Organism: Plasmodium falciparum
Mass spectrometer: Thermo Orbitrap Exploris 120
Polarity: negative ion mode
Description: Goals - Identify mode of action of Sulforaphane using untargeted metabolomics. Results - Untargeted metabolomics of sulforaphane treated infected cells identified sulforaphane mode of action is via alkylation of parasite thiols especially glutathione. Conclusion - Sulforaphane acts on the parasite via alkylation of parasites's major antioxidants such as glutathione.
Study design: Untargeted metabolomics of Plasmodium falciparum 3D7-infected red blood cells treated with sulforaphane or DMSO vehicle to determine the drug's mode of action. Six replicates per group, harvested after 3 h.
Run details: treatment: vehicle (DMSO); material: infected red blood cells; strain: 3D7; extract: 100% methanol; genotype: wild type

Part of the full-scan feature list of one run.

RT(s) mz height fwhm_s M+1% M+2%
1095 680.506 5.6e5 19 - -
1095 263.129 5.3e5 17 - -
1095 451.308 4.6e5 10 - -
1095 903.666 4.0e5 13 52 -
1095 742.539 3.5e5 35 - -
1095 294.199 3.2e5 16 - -
1095 297.153 2.8e5 16 - -
1095 310.733 1.7e5 6 - -
1095 307.142 1.5e5 8 - -
1095 533.389 1.2e5 13 - -
1096 125.900 5.9e5 25 - -
1096 84.173 5.0e5 25 - -
1096 257.240 4.6e5 17 - -
1096 760.553 2.9e5 26 - -
1096 226.158 2.6e5 5 - -
1096 127.897 2.0e5 31 - -
1096 889.589 1.4e5 12 - -
1096 257.212 1.1e5 5 - -
1096 778.576 9.8e4 31 - -
1096 221.800 5.6e5 26 - -
1096 84.285 1.8e5 23 - -
1096 519.374 1.7e5 7 - -
1096 597.301 1.2e5 7 - -
1096 368.227 1.1e5 8 - -
1096 82.839 6.8e4 6 - -
1097 197.093 6.4e4 12 - -
1099 241.156 8.5e4 8 - -
1099 253.145 7.8e4 19 - -
1100 117.938 1.3e5 22 - -
1100 761.480 1.1e5 10 - -
1100 224.878 9.6e4 10 - -
1100 764.524 9.6e4 5 - -
1101 383.732 4.9e5 16 - -
1101 888.585 2.1e5 31 - -
1101 847.590 1.2e5 37 - -
1101 204.866 8.4e4 12 - -
1101 132.992 8.3e4 9 - -
1101 82.030 7.6e4 10 - -
1101 667.422 7.0e4 10 - -
1101 563.596 6.7e4 8 - -
